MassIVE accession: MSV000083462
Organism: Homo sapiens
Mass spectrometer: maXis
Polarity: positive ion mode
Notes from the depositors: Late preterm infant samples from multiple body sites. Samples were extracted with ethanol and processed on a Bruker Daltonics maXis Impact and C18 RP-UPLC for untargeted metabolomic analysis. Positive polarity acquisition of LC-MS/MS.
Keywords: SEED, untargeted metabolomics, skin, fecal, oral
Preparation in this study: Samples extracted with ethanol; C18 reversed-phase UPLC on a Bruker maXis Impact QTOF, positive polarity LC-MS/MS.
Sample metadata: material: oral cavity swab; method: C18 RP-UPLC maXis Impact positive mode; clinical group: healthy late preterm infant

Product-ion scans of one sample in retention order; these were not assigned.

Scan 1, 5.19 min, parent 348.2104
(81.072) 3 | (105.037) 4 | (107.088) 4 | (109.068) 7 | (109.104) 6 | (111.083) 3 | (113.062) 100 | (114.066) 8
(119.089) 3 | (121.031) 15 | (121.068) 2 | (123.082) 3 | (125.100) 4 | (127.117) 3 | (137.100) 3 | (139.079) 4
(145.103) 2 | (149.063) 16 | (149.101) 3 | (153.096) 2 | (155.109) 4 | (161.136) 4 | (163.115) 3 | (165.059) 12
(165.132) 2 | (173.094) 3 | (173.122) 2 | (175.117) 2 | (181.055) 2 | (193.127) 2 | (215.030) 3 | (231.064) 2
(245.074) 2 | (263.082) 3 | (291.210) 2 | (346.214) 5

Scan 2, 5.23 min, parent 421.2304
(97.105) 3 | (105.073) 3 | (119.087) 2 | (125.100) 5 | (137.098) 2 | (151.081) 2 | (151.118) 2 | (153.095) 2
(159.119) 2 | (163.118) 2 | (180.996) 5 | (211.094) 3 | (233.119) 7 | (237.116) 2 | (245.076) 3 | (263.088) 3
(319.114) 2 | (361.248) 2 | (401.243) 3 | (419.251) 100

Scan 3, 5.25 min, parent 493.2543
(81.073) 8 | (121.068) 4 | (125.100) 11 | (127.115) 5 | (131.090) 4 | (143.090) 4 | (147.118) 5 | (149.100) 6
(149.137) 5 | (151.114) 5 | (153.094) 6 | (155.111) 6 | (161.134) 4 | (163.115) 8 | (167.074) 7 | (167.113) 5
(175.115) 4 | (183.107) 4 | (189.127) 5 | (193.130) 4 | (195.105) 4 | (213.130) 4 | (227.134) 5 | (245.147) 7
(249.115) 48 | (250.120) 4 | (261.112) 5 | (305.143) 18 | (306.147) 4 | (333.173) 7 | (335.191) 4 | (415.251) 5
(490.261) 6 | (490.302) 7 | (491.274) 46 | (493.255) 100

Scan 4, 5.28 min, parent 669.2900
(95.052) 3 | (129.074) 2 | (145.105) 3 | (157.105) 3 | (169.104) 9 | (185.137) 3 | (209.136) 3 | (227.148) 19
(228.153) 5 | (261.113) 3 | (287.172) 6 | (309.154) 2 | (337.112) 10 | (337.205) 9 | (338.119) 3 | (347.195) 4
(353.111) 8 | (353.201) 16 | (354.203) 5 | (355.190) 3 | (369.175) 8 | (371.177) 5 | (387.178) 7 | (388.187) 2
(407.213) 2 | (429.197) 9 | (489.221) 15 | (490.227) 5 | (549.244) 27 | (550.248) 7 | (609.267) 60 | (610.270) 20
(611.279) 4 | (666.391) 2 | (667.354) 6 | (669.290) 100

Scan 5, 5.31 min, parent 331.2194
(79.057) 2 | (81.072) 6 | (83.089) 3 | (95.051) 3 | (95.087) 4 | (97.067) 2 | (97.103) 8 | (98.977) 2
(105.037) 29 | (105.072) 3 | (106.041) 4 | (107.090) 6 | (117.075) 2 | (119.088) 3 | (123.083) 4 | (125.099) 14
(127.116) 2 | (131.090) 3 | (135.120) 4 | (139.078) 2 | (139.116) 3 | (143.110) 2 | (149.063) 100 | (149.100) 3
(150.066) 9 | (151.077) 3 | (153.095) 4 | (157.106) 2 | (163.115) 3 | (165.058) 3 | (171.105) 6 | (189.112) 3
(293.216) 4

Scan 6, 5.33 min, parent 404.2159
(69.036) 4 | (81.035) 2 | (83.052) 7 | (85.030) 3 | (91.056) 3 | (93.072) 20 | (95.051) 3 | (99.047) 4
(105.072) 100 | (106.076) 10 | (109.104) 2 | (111.047) 9 | (119.053) 4 | (121.067) 78 | (122.071) 6 | (123.080) 2
(129.057) 10 | (131.088) 2 | (147.069) 8 | (153.034) 3 | (166.044) 2 | (203.027) 3 | (267.129) 3

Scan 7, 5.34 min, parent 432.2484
(81.072) 11 | (83.089) 14 | (93.072) 16 | (97.103) 24 | (99.047) 9 | (105.072) 100 | (106.075) 12 | (107.088) 17
(109.102) 9 | (111.046) 11 | (111.082) 10 | (119.052) 8 | (121.067) 77 | (123.120) 30 | (125.064) 11 | (125.099) 35
(126.103) 10 | (129.058) 16 | (133.104) 16 | (135.086) 9 | (149.062) 10 | (151.115) 8 | (153.093) 10 | (155.111) 8
(161.099) 8 | (169.125) 11 | (171.106) 25 | (187.135) 18 | (189.117) 31 | (201.152) 9 | (209.121) 9 | (227.133) 100
(228.134) 9 | (243.166) 18 | (245.145) 58 | (413.267) 14

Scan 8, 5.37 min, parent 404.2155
(69.035) 3 | (83.052) 6 | (85.031) 4 | (87.045) 4 | (91.058) 5 | (93.073) 17 | (95.088) 5 | (97.104) 3
(105.073) 100 | (106.075) 7 | (107.088) 6 | (109.066) 5 | (109.105) 6 | (111.046) 8 | (119.050) 5 | (119.089) 3
(121.067) 86 | (122.072) 8 | (125.099) 5 | (129.057) 15 | (133.105) 5 | (135.081) 5 | (139.080) 3 | (141.094) 3
(147.068) 8 | (153.095) 3 | (159.122) 3 | (163.081) 4 | (171.106) 5 | (189.114) 4 | (195.102) 3 | (201.152) 5
(227.132) 5 | (263.087) 4 | (267.130) 5 | (402.244) 5

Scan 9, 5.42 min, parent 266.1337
(71.017) 10 | (89.025) 16 | (100.993) 8 | (110.978) 16 | (114.009) 19 | (126.010) 10 | (126.973) 17 | (128.989) 27
(131.042) 16 | (140.008) 26 | (144.984) 38 | (147.000) 22 | (147.035) 10 | (149.052) 19 | (162.996) 17 | (165.009) 14
(167.062) 20 | (172.979) 14 | (179.061) 9 | (181.005) 10 | (183.036) 14 | (189.048) 7 | (190.989) 24 | (201.048) 39
(203.062) 8 | (205.042) 8 | (207.058) 13 | (209.001) 31 | (219.059) 100 | (220.065) 10 | (221.071) 13 | (223.054) 9
(225.067) 11 | (237.069) 87 | (239.083) 9 | (247.056) 8

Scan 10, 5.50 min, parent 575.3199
(97.103) 11 | (111.083) 6 | (121.105) 6 | (125.098) 19 | (137.099) 8 | (143.109) 8 | (153.091) 9 | (157.089) 9
(171.106) 12 | (175.101) 7 | (189.116) 20 | (191.110) 6 | (193.125) 8 | (209.158) 6 | (213.116) 12 | (227.132) 54
(228.138) 9 | (245.142) 24 | (261.115) 85 | (262.118) 14 | (267.164) 6 | (335.094) 8 | (335.188) 8 | (337.111) 100
(337.206) 8 | (337.239) 8 | (338.115) 16 | (351.184) 6 | (363.224) 8 | (365.145) 20 | (369.199) 9 | (387.209) 12
(397.230) 8 | (415.243) 8 | (557.315) 7 | (573.319) 25

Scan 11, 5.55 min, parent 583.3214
(97.104) 2 | (109.105) 2 | (123.081) 2 | (125.098) 9 | (137.061) 2 | (151.077) 2 | (153.094) 3 | (155.111) 2
(165.093) 2 | (171.104) 3 | (183.104) 2 | (189.116) 5 | (197.082) 2 | (209.120) 2 | (211.099) 3 | (213.112) 2
(227.133) 8 | (245.141) 4 | (261.117) 3 | (263.087) 2 | (265.147) 2 | (267.162) 8 | (337.110) 9 | (338.118) 2
(343.164) 3 | (347.190) 3 | (387.242) 2 | (395.212) 18 | (396.216) 3 | (397.230) 3 | (409.229) 7 | (423.206) 5
(437.224) 4 | (580.368) 7 | (581.346) 12 | (583.321) 100

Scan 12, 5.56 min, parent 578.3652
(107.089) 8 | (125.099) 29 | (153.093) 8 | (157.088) 9 | (171.105) 15 | (175.103) 12 | (189.115) 26 | (213.115) 16
(227.132) 45 | (231.123) 9 | (245.143) 23 | (261.115) 69 | (262.116) 15 | (267.161) 20 | (335.190) 7 | (337.112) 100
(338.116) 28 | (339.119) 9 | (339.188) 9 | (339.222) 8 | (355.217) 20 | (363.214) 9 | (365.142) 16 | (369.233) 8
(373.231) 23 | (387.246) 12 | (395.210) 7 | (401.225) 15 | (419.247) 10 | (435.239) 8 | (437.258) 15 | (463.273) 12
(525.316) 11 | (543.326) 14 | (575.334) 37 | (576.338) 25

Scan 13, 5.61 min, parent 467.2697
(81.070) 5 | (95.088) 5 | (99.044) 6 | (107.090) 9 | (119.086) 5 | (123.120) 4 | (125.060) 5 | (127.113) 5
(137.099) 5 | (145.103) 7 | (147.118) 5 | (149.064) 5 | (149.099) 11 | (149.134) 5 | (151.114) 7 | (153.094) 8
(155.108) 6 | (159.118) 6 | (163.077) 6 | (163.114) 10 | (165.092) 6 | (167.106) 5 | (177.131) 5 | (185.096) 6
(205.125) 5 | (233.078) 4 | (245.076) 6 | (261.113) 15 | (263.085) 6 | (301.104) 5 | (355.223) 5 | (373.228) 6
(464.281) 7 | (465.258) 22 | (465.286) 35 | (467.271) 100

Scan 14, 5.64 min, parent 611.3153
(125.098) 2 | (153.095) 1 | (157.087) 1 | (171.105) 1 | (175.101) 1 | (189.116) 1 | (197.082) 2 | (211.098) 6
(213.116) 2 | (214.120) 1 | (227.132) 5 | (228.136) 2 | (249.115) 1 | (263.085) 1 | (267.163) 1 | (384.213) 1
(401.224) 1 | (402.232) 1 | (415.243) 1 | (416.246) 1 | (423.206) 18 | (424.209) 5 | (425.208) 1 | (437.165) 1
(437.222) 10 | (438.225) 3 | (439.179) 1 | (441.210) 1 | (573.332) 1 | (608.357) 1 | (609.337) 3 | (611.316) 100

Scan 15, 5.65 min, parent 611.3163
(97.103) 1 | (121.104) 1 | (125.099) 2 | (133.105) 1 | (149.061) 1 | (151.116) 1 | (155.111) 1 | (157.089) 1
(163.114) 1 | (171.105) 1 | (175.102) 1 | (189.116) 3 | (197.082) 3 | (211.097) 7 | (212.102) 1 | (213.116) 2
(227.130) 5 | (228.137) 1 | (245.142) 1 | (263.084) 1 | (267.160) 1 | (337.111) 1 | (401.221) 1 | (402.225) 1
(415.239) 1 | (423.206) 18 | (424.211) 4 | (437.223) 10 | (438.224) 2 | (439.230) 1 | (441.204) 1 | (608.327) 1
(608.371) 1 | (609.263) 1 | (609.335) 5 | (611.316) 100

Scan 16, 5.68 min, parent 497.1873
(109.104) 1 | (111.082) 1 | (123.082) 1 | (125.099) 1 | (133.103) 1 | (137.098) 1 | (141.093) 1 | (147.119) 1
(149.062) 1 | (149.099) 1 | (155.109) 1 | (157.086) 1 | (165.093) 1 | (233.082) 36 | (234.087) 4 | (235.087) 1
(261.117) 4 | (263.085) 1 | (305.105) 1 | (381.102) 34 | (382.105) 7 | (383.108) 1 | (495.300) 2 | (497.187) 100

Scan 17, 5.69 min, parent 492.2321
(105.035) 13 | (121.102) 3 | (125.059) 2 | (125.098) 5 | (129.056) 3 | (135.082) 2 | (149.027) 5 | (149.062) 100
(149.097) 2 | (150.065) 12 | (153.092) 3 | (163.078) 4 | (193.053) 2 | (193.089) 10 | (207.110) 2 | (233.083) 24
(261.116) 2 | (263.082) 2 | (277.071) 3 | (381.101) 17 | (489.285) 11 | (490.291) 4

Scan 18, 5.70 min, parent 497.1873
(93.072) 1 | (95.050) 1 | (99.046) 1 | (99.082) 1 | (105.035) 1 | (107.086) 1 | (109.067) 1 | (109.104) 1
(111.083) 1 | (121.103) 1 | (123.083) 1 | (125.097) 1 | (129.055) 5 | (133.101) 1 | (135.083) 1 | (137.098) 1
(153.093) 1 | (157.087) 1 | (161.098) 1 | (163.077) 1 | (163.116) 1 | (227.136) 1 | (233.082) 27 | (234.086) 4
(261.114) 7 | (263.086) 1 | (277.074) 15 | (278.075) 2 | (305.101) 1 | (375.147) 1 | (381.101) 25 | (382.104) 8
(383.108) 1 | (494.296) 1 | (495.299) 3 | (497.188) 100

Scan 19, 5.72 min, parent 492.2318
(105.036) 32 | (121.104) 6 | (125.099) 12 | (127.081) 6 | (129.054) 9 | (145.103) 7 | (149.026) 32 | (149.062) 100
(150.065) 8 | (153.095) 6 | (155.112) 6 | (157.107) 6 | (161.099) 7 | (163.078) 84 | (163.116) 6 | (164.083) 10
(167.110) 7 | (175.116) 5 | (181.092) 5 | (193.089) 12 | (193.129) 5 | (221.121) 5 | (233.081) 18 | (247.105) 6
(249.110) 7 | (261.115) 10 | (271.176) 5 | (277.072) 28 | (291.166) 5 | (295.131) 5 | (305.146) 6 | (375.150) 11
(381.101) 24 | (489.290) 30 | (490.296) 21 | (492.237) 5

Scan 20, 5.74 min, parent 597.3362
(97.103) 1 | (107.088) 1 | (123.081) 1 | (125.098) 4 | (143.111) 1 | (153.093) 1 | (171.105) 2 | (183.103) 2
(189.116) 4 | (190.117) 1 | (209.119) 1 | (211.097) 7 | (213.115) 1 | (227.131) 7 | (228.134) 1 | (245.141) 1
(249.117) 1 | (261.111) 1 | (283.152) 1 | (351.220) 1 | (387.244) 3 | (388.247) 1 | (389.242) 1 | (397.233) 1
(407.247) 1 | (409.227) 21 | (410.230) 5 | (411.236) 1 | (413.225) 1 | (415.236) 1 | (437.222) 7 | (438.225) 2
(583.328) 1 | (594.345) 1 | (595.357) 16 | (597.336) 100

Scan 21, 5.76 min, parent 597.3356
(97.103) 3 | (107.087) 2 | (123.082) 2 | (125.097) 4 | (137.100) 2 | (151.078) 1 | (153.092) 3 | (163.078) 1
(163.116) 2 | (171.103) 3 | (183.104) 2 | (189.116) 4 | (193.127) 2 | (211.097) 6 | (213.115) 2 | (227.131) 9
(245.148) 2 | (267.160) 2 | (279.163) 2 | (283.163) 2 | (337.106) 3 | (351.219) 3 | (353.202) 2 | (371.227) 2
(373.161) 2 | (387.247) 2 | (395.208) 2 | (407.246) 2 | (409.226) 21 | (410.231) 3 | (413.224) 2 | (437.224) 8
(438.224) 3 | (594.351) 4 | (595.356) 38 | (597.335) 100

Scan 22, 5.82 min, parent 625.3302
(125.098) 2 | (171.105) 1 | (189.116) 2 | (211.098) 7 | (227.131) 6 | (228.135) 1 | (393.979) 1 | (415.239) 2
(417.247) 1 | (437.222) 27 | (438.226) 6 | (439.227) 1 | (476.002) 1 | (477.996) 2 | (540.016) 5 | (541.019) 1
(558.026) 2 | (622.040) 46 | (623.043) 12 | (623.348) 1 | (625.331) 100

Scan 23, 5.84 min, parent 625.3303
(125.097) 2 | (171.105) 1 | (189.116) 2 | (211.097) 9 | (227.131) 6 | (228.134) 1 | (415.239) 3 | (415.977) 1
(437.222) 29 | (438.225) 6 | (455.992) 1 | (476.002) 2 | (477.995) 3 | (540.015) 7 | (558.025) 3 | (622.040) 70
(623.041) 17 | (625.330) 100

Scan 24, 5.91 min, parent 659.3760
(97.102) 6 | (117.092) 12 | (125.099) 18 | (153.093) 11 | (155.108) 6 | (163.113) 8 | (171.105) 16 | (189.115) 30
(191.109) 8 | (209.116) 6 | (227.131) 100 | (228.132) 7 | (245.141) 14 | (253.149) 6 | (283.158) 7 | (321.207) 9
(335.223) 6 | (337.116) 9 | (341.198) 12 | (345.172) 13 | (347.186) 6 | (349.165) 6 | (349.204) 11 | (351.217) 7
(397.228) 34 | (398.235) 7 | (413.190) 8 | (415.241) 21 | (416.237) 6 | (419.244) 9 | (453.255) 24 | (454.253) 7
(471.270) 9 | (473.249) 12 | (623.345) 9 | (657.370) 15

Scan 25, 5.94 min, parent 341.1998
(95.086) 10 | (101.060) 5 | (105.035) 100 | (105.070) 7 | (106.039) 5 | (107.088) 6 | (109.065) 9 | (109.103) 13
(119.088) 4 | (121.102) 8 | (125.099) 5 | (133.103) 8 | (137.099) 8 | (139.114) 4 | (141.091) 5 | (149.059) 4
(149.095) 4 | (151.076) 19 | (151.111) 5 | (155.110) 4 | (163.078) 92 | (164.079) 13 | (165.062) 4 | (189.117) 6
(231.056) 4 | (245.075) 8 | (247.089) 4 | (269.140) 4 | (285.129) 6 | (339.257) 4 | (341.199) 36

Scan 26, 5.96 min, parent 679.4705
(118.089) 1 | (123.082) 1 | (135.081) 1 | (143.107) 1 | (153.089) 1 | (155.107) 1 | (183.107) 1 | (227.131) 2
(245.139) 1 | (249.151) 2 | (335.189) 2 | (335.222) 3 | (336.226) 1 | (337.109) 18 | (337.200) 2 | (337.240) 1
(338.111) 4 | (347.191) 1 | (363.123) 2 | (363.217) 2 | (365.141) 30 | (365.201) 3 | (365.236) 13 | (366.143) 5
(366.198) 1 | (366.234) 3 | (367.144) 1 | (367.214) 12 | (368.216) 2 | (393.233) 1 | (413.187) 1 | (676.385) 1
(676.421) 1 | (677.378) 4 | (677.448) 3 | (679.470) 100

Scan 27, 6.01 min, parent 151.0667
(77.040) 25 | (78.044) 3 | (95.050) 32 | (96.054) 4 | (105.036) 100 | (106.039) 16 | (149.061) 19

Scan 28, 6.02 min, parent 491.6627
(105.035) 39 | (106.038) 3 | (149.061) 62 | (150.065) 6 | (179.004) 4 | (184.076) 3 | (197.014) 7 | (215.025) 10
(267.057) 6 | (273.081) 3 | (285.068) 9 | (334.101) 100 | (335.104) 12 | (336.098) 2 | (345.069) 3 | (371.085) 13
(372.088) 2 | (389.096) 9 | (475.113) 29 | (476.116) 8

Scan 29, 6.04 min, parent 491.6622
(105.035) 39 | (106.038) 4 | (149.061) 61 | (150.065) 6 | (179.004) 4 | (197.015) 7 | (215.025) 10 | (267.057) 6
(273.080) 3 | (285.068) 9 | (334.101) 100 | (335.103) 12 | (345.069) 4 | (371.085) 13 | (372.089) 3 | (389.095) 9
(475.113) 29 | (476.116) 8

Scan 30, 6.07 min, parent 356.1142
(105.035) 41 | (119.051) 10 | (149.062) 100 | (150.064) 4 | (179.005) 3 | (197.015) 5 | (215.025) 7 | (285.068) 3
(311.084) 4

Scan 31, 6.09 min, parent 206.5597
(77.041) 12 | (95.051) 18 | (105.036) 100 | (105.073) 8 | (117.002) 8 | (149.060) 7 | (150.987) 14 | (160.993) 27
(179.004) 37 | (184.006) 8 | (196.974) 8 | (197.015) 76 | (198.020) 9

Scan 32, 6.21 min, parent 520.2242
(99.046) 2 | (105.035) 9 | (125.002) 4 | (149.061) 81 | (150.065) 8 | (184.075) 100 | (185.079) 7 | (193.088) 7
(337.132) 3 | (517.322) 3

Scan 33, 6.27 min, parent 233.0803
(73.029) 17 | (101.025) 100 | (110.978) 7 | (128.987) 6 | (135.077) 5 | (146.998) 7 | (174.991) 7 | (193.004) 8
(197.011) 5 | (215.026) 10

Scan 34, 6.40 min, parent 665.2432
(335.222) 2 | (337.107) 69 | (337.235) 3 | (338.111) 14 | (339.115) 2 | (351.123) 100 | (352.127) 22 | (353.132) 5
(353.204) 2 | (369.196) 2 | (371.214) 4 | (662.418) 2 | (663.382) 5 | (663.432) 13

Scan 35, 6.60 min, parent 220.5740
(77.041) 9 | (95.049) 20 | (105.034) 90 | (106.038) 6 | (117.000) 5 | (150.985) 19 | (160.993) 22 | (161.995) 3
(168.993) 11 | (179.002) 33 | (187.012) 4 | (197.013) 68 | (198.005) 3 | (209.028) 5 | (212.987) 5 | (215.024) 100
(216.027) 12 | (217.021) 3 | (219.018) 3

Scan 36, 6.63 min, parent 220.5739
(77.040) 7 | (79.052) 4 | (95.049) 14 | (105.036) 100 | (106.038) 4 | (150.985) 16 | (160.991) 17 | (168.995) 5
(179.003) 33 | (184.005) 4 | (197.013) 71 | (198.017) 7 | (199.070) 4 | (215.024) 96 | (216.025) 6

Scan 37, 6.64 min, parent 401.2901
(95.088) 3 | (105.034) 10 | (125.057) 3 | (125.098) 2 | (151.110) 2 | (153.021) 2 | (163.077) 15 | (199.022) 5
(215.020) 4 | (399.278) 3 | (399.311) 5 | (401.290) 100

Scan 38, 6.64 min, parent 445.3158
(95.086) 3 | (99.046) 2 | (105.033) 7 | (105.071) 2 | (107.085) 2 | (109.103) 2 | (133.100) 2 | (135.117) 2
(141.057) 2 | (149.060) 3 | (149.097) 2 | (149.133) 2 | (151.113) 2 | (153.091) 2 | (155.109) 2 | (163.076) 7
(167.072) 2 | (197.015) 2 | (201.151) 2 | (215.022) 2 | (215.144) 2 | (389.085) 2 | (419.177) 3 | (443.217) 3
(443.296) 7 | (445.315) 100

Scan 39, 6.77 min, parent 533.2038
(105.034) 91 | (106.037) 7 | (149.060) 6 | (160.992) 2 | (163.076) 100 | (164.079) 11 | (179.002) 5 | (197.013) 8
(209.066) 3 | (215.023) 12 | (240.093) 4 | (249.098) 3 | (295.087) 3 | (301.110) 29 | (302.114) 3 | (313.098) 3
(319.050) 3 | (341.070) 4 | (359.082) 4 | (362.130) 70 | (363.132) 8 | (381.102) 14 | (382.106) 4 | (399.113) 49
(400.117) 12 | (503.140) 77 | (504.143) 25 | (505.145) 5 | (521.150) 28 | (522.154) 9

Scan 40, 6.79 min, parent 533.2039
(105.034) 92 | (106.037) 8 | (149.060) 10 | (163.076) 100 | (164.079) 13 | (179.002) 4 | (197.013) 9 | (209.066) 4
(215.023) 14 | (240.092) 4 | (249.096) 3 | (295.086) 3 | (301.111) 27 | (302.113) 2 | (313.097) 3 | (319.050) 6
(341.073) 3 | (359.080) 3 | (362.129) 66 | (363.133) 8 | (381.102) 14 | (382.105) 3 | (399.113) 51 | (400.117) 11
(401.118) 2 | (503.140) 83 | (504.144) 25 | (505.145) 5 | (507.134) 2 | (521.151) 25 | (522.155) 7
